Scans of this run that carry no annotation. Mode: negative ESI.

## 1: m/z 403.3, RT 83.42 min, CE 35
387.4/100
359.3/80
341.2/39
358.7/12
369.0/6
389.3/4
336.8/3
356.9/3
257.1/3
164.9/3
330.9/3
311.2/2
307.2/2
367.0/2
334.4/2
135.1/2

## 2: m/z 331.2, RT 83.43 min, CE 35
313.3/100
285.2/3
315.2/2

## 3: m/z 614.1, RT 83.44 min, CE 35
568.4/100
599.7/77
595.3/60
597.3/49
596.4/47
455.7/43
496.2/35
569.3/32
457.3/29
585.4/28
554.2/24
524.4/24
436.4/23
546.4/23
556.8/21
489.5/21
397.6/21
576.1/15
578.5/15
270.2/14
415.5/13
577.9/13

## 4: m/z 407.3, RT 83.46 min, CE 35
389.4/100
343.4/15
361.2/5
329.4/5
311.0/3

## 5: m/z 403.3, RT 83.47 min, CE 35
359.2/100
387.3/92
341.3/68
389.4/13
369.3/8
388.2/7
217.1/5
232.7/3
337.2/3
153.0/3
313.2/3
390.0/3
202.8/3
365.0/3
340.2/2
265.5/2
297.6/2

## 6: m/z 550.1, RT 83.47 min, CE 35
454.3/100
219.9/73
514.3/46
201.8/28
531.5/24
532.4/15
218.1/9
513.5/6
495.3/6
486.1/6
502.5/6
393.2/6
493.8/4
503.6/4
372.4/3
512.3/3
511.0/3
434.1/3
345.7/3
166.9/3
497.1/2

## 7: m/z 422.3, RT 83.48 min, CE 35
358.4/100
375.9/53
326.3/34
404.4/34
354.1/32
357.7/24
284.2/18
405.3/14
354.7/13
265.3/12
339.2/11
239.6/10
377.6/9
414.1/9
392.3/8
340.6/8
384.2/8
230.2/7
186.1/7
401.9/6
379.0/5
298.8/5

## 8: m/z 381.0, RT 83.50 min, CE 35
362.7/100
119.0/73
344.2/55
363.4/41
345.1/31
337.2/24
321.1/23
323.2/22
297.3/22
309.4/21
352.3/19
364.0/17
312.9/15
361.0/15
223.0/12
373.5/8
354.4/8
319.3/8
255.1/7
256.3/7
169.1/5
266.8/5

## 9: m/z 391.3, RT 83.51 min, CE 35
345.3/100
373.3/36
327.4/22
355.3/4
347.1/4
374.9/3
371.0/3
323.3/3
331.1/2
175.0/2

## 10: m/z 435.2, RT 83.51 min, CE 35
417.2/100
389.3/47
391.5/34
381.2/28
257.3/23
357.7/21
412.8/20
372.4/20
311.6/18
390.8/16
399.8/14
371.4/13
399.1/12
259.2/11
418.3/11
191.2/10
339.1/10
404.2/9
355.3/8
359.4/7
267.2/7
251.1/6

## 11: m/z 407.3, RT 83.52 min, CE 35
389.4/100
343.4/8
329.4/5
311.0/5
361.2/4

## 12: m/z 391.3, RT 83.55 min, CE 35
345.2/100
373.3/41
327.3/15
337.3/7
299.3/3
263.5/3
369.3/3
374.3/2
375.3/2

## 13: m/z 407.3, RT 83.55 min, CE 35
389.4/100
343.4/16
361.2/6
329.4/4
310.9/4
363.2/2

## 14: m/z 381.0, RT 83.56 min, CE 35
363.4/100
362.7/75
118.9/57
340.8/52
231.0/30
381.2/27
313.4/26
335.1/24
321.2/23
333.4/18
347.4/17
312.8/15
336.3/13
345.2/12
210.1/12
307.5/12
301.2/11
325.1/9
293.6/9
168.9/9
181.0/9
344.2/8

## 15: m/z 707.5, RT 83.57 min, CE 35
279.3/100
277.3/74
689.3/45
661.0/23
690.4/19
707.1/16
447.3/15
591.3/9
445.4/9
623.6/8
699.9/8
683.8/7
611.0/6
633.1/4
687.9/4
670.4/4
635.6/4
601.1/4
258.8/4
407.5/4
393.1/3
429.3/3

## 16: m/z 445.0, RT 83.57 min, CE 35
381.1/100
388.3/5
399.0/4
401.4/2

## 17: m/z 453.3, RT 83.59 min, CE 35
407.4/100
435.1/6

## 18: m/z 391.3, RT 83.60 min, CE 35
345.4/100
373.0/20
373.6/11
344.8/11
327.3/6
375.6/4
374.5/4
337.2/3
209.2/3

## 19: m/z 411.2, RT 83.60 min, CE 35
339.2/100
395.4/43
390.9/41
393.4/40
357.2/36
367.3/30
375.0/19
392.7/13
321.4/12
305.3/9
359.3/8
368.4/7
383.4/6
354.4/6
215.1/6
225.5/6
357.8/6
355.4/5
269.3/5
242.7/5
325.4/5
223.1/5

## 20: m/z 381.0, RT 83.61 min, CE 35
363.3/100
334.7/35
362.4/27
340.8/21
328.8/19
313.0/18
381.1/18
235.0/18
345.2/14
370.8/14
163.2/12
261.2/11
282.0/9
221.4/9
337.2/9
169.0/9
365.0/9
308.2/8
119.1/8
227.3/7
346.7/7
291.2/7

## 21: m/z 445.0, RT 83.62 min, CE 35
381.1/100
388.6/5
390.3/4
426.8/4
408.3/3
398.1/2
400.7/2
429.6/2
312.9/2

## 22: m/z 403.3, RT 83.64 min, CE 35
339.3/100
357.2/94
385.3/45
387.4/28
359.6/4
344.4/4
366.9/3
178.9/3
132.7/2
375.3/2

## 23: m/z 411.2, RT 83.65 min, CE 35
339.2/100
357.4/53
367.2/51
395.3/21
392.6/18
393.4/10
281.4/10
368.2/9
321.2/7
243.2/7
365.1/7
390.6/6
305.0/5
352.9/5
394.1/4
317.5/4
325.2/4
370.8/4
263.3/4
353.6/4
374.3/3
229.4/3

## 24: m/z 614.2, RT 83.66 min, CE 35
595.4/100
576.3/40
568.3/36
374.3/27
301.3/27
407.5/24
504.1/24
549.7/22
569.3/22
614.0/22
293.0/21
596.3/21
348.1/21
545.8/19
431.1/17
560.3/17
531.0/16
514.5/15
578.3/15
232.0/13
279.3/13
567.2/12

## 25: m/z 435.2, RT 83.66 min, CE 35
417.2/100
399.2/15
353.5/15
390.8/14
389.1/11
341.3/11
277.0/11
373.3/10
418.1/9
415.3/7
419.3/7
367.3/5
397.0/5
201.1/4
343.2/4
339.0/4
361.5/4
342.5/4
381.5/4
402.7/4
223.3/3
253.1/3

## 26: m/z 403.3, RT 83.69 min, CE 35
339.3/100
357.1/94
385.1/44
386.3/11
387.4/9
359.2/8
367.3/7
307.5/5
315.4/3
332.1/3
293.0/3
383.3/3
136.3/2

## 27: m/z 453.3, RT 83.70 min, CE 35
407.3/100
435.1/7

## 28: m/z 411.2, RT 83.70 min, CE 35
339.4/100
393.1/54
366.9/50
395.4/41
357.3/32
367.9/21
373.1/17
391.5/16
317.2/16
396.3/15
366.1/13
384.0/12
257.2/11
323.3/8
341.1/8
321.3/8
365.3/8
263.2/8
343.2/8
338.0/7
337.4/7
315.4/7

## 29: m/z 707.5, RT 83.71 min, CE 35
277.3/100
279.2/89
445.4/31
462.5/14
633.1/12
690.3/10
663.5/10
689.0/10
664.9/9
707.8/7
655.7/6
337.3/6
591.5/5
620.2/5
635.8/5
447.2/5
486.7/5
384.9/4
633.8/4
661.0/4
429.4/3
639.1/3

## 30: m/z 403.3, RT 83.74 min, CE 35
357.2/100
339.4/75
385.3/41
387.6/26
367.2/6
301.0/6
357.9/5
369.0/4
302.8/3
383.1/3
233.0/3
173.0/3
399.4/3
374.5/3
359.2/2
148.9/2
287.5/2

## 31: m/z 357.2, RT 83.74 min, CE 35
339.3/100
323.3/14
341.4/11
271.3/7
299.3/7
285.2/6
313.3/4
243.4/4
257.1/3
215.2/3
311.2/3
241.3/2
199.1/2
229.2/2
213.3/2
201.1/2

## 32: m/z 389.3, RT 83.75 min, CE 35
371.3/100
373.4/17
372.4/15
343.2/10
353.3/4
158.9/2
374.4/2

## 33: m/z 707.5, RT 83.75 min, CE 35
279.4/100
277.3/48
445.2/17
698.1/16
689.4/15
690.3/12
676.9/9
620.2/9
680.4/8
648.4/8
429.3/7
455.1/7
611.4/7
571.3/7
375.9/6
687.3/5
447.3/5
626.4/5
517.3/4
559.6/4
663.3/3
420.0/3

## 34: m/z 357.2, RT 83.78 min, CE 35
339.3/100
323.4/11
341.4/7
285.2/5
243.2/4
313.2/4
271.2/3
340.8/3
299.2/3
269.3/3
257.2/3
315.3/3
213.1/2
215.2/2
245.2/2
241.2/2
273.2/2

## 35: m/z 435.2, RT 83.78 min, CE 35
417.4/100
416.7/90
343.2/71
399.1/54
389.4/42
363.1/37
391.0/35
397.3/34
366.9/33
365.6/33
419.2/28
166.9/24
426.1/22
357.4/22
229.0/21
295.5/20
403.0/20
413.9/18
351.4/18
388.2/15
378.0/13
415.2/11

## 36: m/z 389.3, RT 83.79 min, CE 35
371.3/100
372.3/12
343.2/11
373.4/10
357.0/3
355.4/3

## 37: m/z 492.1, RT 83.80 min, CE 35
456.2/100
454.3/49
455.2/23
445.4/7
473.6/6
474.7/4
446.5/2

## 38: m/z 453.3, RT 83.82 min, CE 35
407.4/100
435.0/8
443.3/2

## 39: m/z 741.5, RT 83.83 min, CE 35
506.3/100
505.4/81
278.5/13
277.3/8
663.2/7
723.9/5
696.1/4
484.5/4
413.7/4
483.3/3
488.5/3
414.5/3
412.8/3
487.4/3
397.6/3
698.2/3
734.2/3
464.4/2

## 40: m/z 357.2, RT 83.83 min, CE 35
339.3/100
323.4/16
341.3/12
285.2/6
257.2/3
297.2/3
271.4/3
229.2/3
299.2/3
243.2/3
313.2/2
201.1/2
241.3/2
315.3/2
187.1/2
259.2/2

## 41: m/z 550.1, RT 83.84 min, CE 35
454.3/100
219.9/37
514.4/35
532.2/16
201.9/12
533.1/11
513.6/5
522.2/4
504.1/4
470.6/4
511.3/4
177.7/3
288.0/3
243.9/3
452.1/2

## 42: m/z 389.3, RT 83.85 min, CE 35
371.3/100
373.5/14
343.2/13
372.4/9
227.3/4
325.2/4
389.6/3
199.2/2

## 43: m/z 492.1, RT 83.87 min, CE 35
456.3/100
454.3/35
455.3/23
473.9/16
445.5/13
446.3/4
449.5/4
448.2/2

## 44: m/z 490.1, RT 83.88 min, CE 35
454.2/100
443.4/5
444.6/4
471.5/3
452.2/2
455.2/2

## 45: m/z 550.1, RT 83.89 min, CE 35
454.3/100
219.9/50
514.3/46
201.9/29
532.7/27
531.6/8
512.2/5
279.9/4
530.5/4
540.7/4
399.8/3
446.3/3
403.8/3
424.3/3
481.3/3
494.7/3
288.1/3
386.0/3
450.2/3
285.2/2
506.2/2
368.3/2

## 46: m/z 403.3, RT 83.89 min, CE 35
387.3/100
359.2/87
341.4/71
389.3/12
340.5/8
360.9/6
362.1/5
369.2/4
343.2/2
190.9/2
293.9/2
367.6/2

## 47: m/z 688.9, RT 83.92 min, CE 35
581.1/100
642.6/10
670.5/7
644.2/4

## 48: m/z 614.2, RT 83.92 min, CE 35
567.5/100
568.3/54
595.4/50
598.6/40
565.9/34
298.1/23
415.2/23
329.1/20
596.6/20
540.9/19
569.9/18
391.2/15
459.0/14
357.2/12
394.4/11
578.5/9
553.7/9
546.5/9
587.2/8
316.9/8
509.6/8
545.5/8

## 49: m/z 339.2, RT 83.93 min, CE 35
321.3/100
323.4/26
183.1/10
196.9/5
268.2/4
295.1/4
235.1/3
244.2/3
285.1/3
321.9/3
303.2/2
245.2/2
184.2/2

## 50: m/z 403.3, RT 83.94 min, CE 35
387.3/100
359.3/82
341.4/58
389.6/12
361.3/4
315.3/4
373.2/3
370.5/3
291.1/2
333.1/2
360.0/2

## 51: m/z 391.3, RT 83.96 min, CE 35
345.2/100
373.3/23
327.4/13
337.2/7
305.1/6
374.3/5
299.3/5
371.3/4
235.0/3
349.0/3
345.8/2
355.1/2
291.8/2

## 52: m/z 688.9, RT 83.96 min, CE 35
581.1/100
642.9/26
671.2/6
627.3/2
602.1/2
431.8/2

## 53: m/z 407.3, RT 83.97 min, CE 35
389.3/100
343.3/9
329.3/4
361.2/3
311.0/2

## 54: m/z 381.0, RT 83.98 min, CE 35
363.1/100
362.1/65
255.2/43
337.4/39
335.1/34
119.0/30
365.6/29
243.3/29
352.9/20
313.4/19
231.2/18
333.1/14
190.8/14
136.2/13
341.2/13
381.1/12
334.5/12
209.3/11
300.3/10
293.5/10
312.4/10
181.1/10

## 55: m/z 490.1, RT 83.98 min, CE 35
454.2/100
443.6/7
472.3/6
444.8/4
446.0/4
473.3/3
471.2/3
447.0/2

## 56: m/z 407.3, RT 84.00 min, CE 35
389.4/100
343.3/14
361.0/4
311.0/3
329.4/3

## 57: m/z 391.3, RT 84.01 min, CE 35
345.2/100
327.4/34
373.3/24
337.3/8
299.3/7
374.4/5
347.1/4
288.8/2
375.3/2
355.4/2

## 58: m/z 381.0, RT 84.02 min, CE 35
362.9/100
337.3/95
335.2/63
363.7/60
365.3/51
345.1/50
381.0/44
310.5/42
313.1/41
168.2/35
361.0/35
180.9/31
351.8/29
296.4/29
239.3/23
291.4/23
350.4/21
231.1/19
193.3/18
333.3/18
321.2/16
319.4/16

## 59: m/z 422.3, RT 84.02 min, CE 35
358.3/100
326.3/41
404.3/37
340.4/33
376.1/24
413.0/18
344.3/17
282.1/12
377.9/12
284.5/9
394.9/8
322.6/7
360.0/7
361.4/6
342.4/6
379.2/6
171.3/5
331.5/4
417.0/3
275.3/3
309.3/3
376.7/3

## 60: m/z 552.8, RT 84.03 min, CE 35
456.2/100
221.9/87
457.3/48
507.0/43
516.3/34
534.3/33
508.3/23
203.9/20
535.3/20
537.6/13
487.1/13
552.9/12
479.7/10
489.6/10
454.2/9
506.1/9
428.2/7
425.0/6
387.4/6
530.4/6
514.1/5
526.0/5

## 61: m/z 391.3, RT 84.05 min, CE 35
345.3/100
327.4/22
373.4/21
337.5/7
347.2/5
299.6/4
319.8/4
374.1/4
301.0/3
297.6/3
374.7/3
353.3/3
355.8/2
375.6/2

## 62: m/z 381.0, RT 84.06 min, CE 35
363.2/100
362.5/90
337.2/90
317.1/59
361.2/58
344.2/51
231.1/45
321.2/41
312.8/37
352.6/27
169.1/24
345.1/23
339.1/21
341.0/21
320.1/20
297.2/20
364.1/20
333.3/20
309.3/19
335.0/19
334.4/19
381.0/17

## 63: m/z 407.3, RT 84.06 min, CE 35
389.3/100
343.3/14
311.0/5
361.0/3
329.4/3

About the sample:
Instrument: LTQ-FT (Thermo Fisher Scientific)
Sample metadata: blank or medium control
Title: LC-MS analysis of parsley
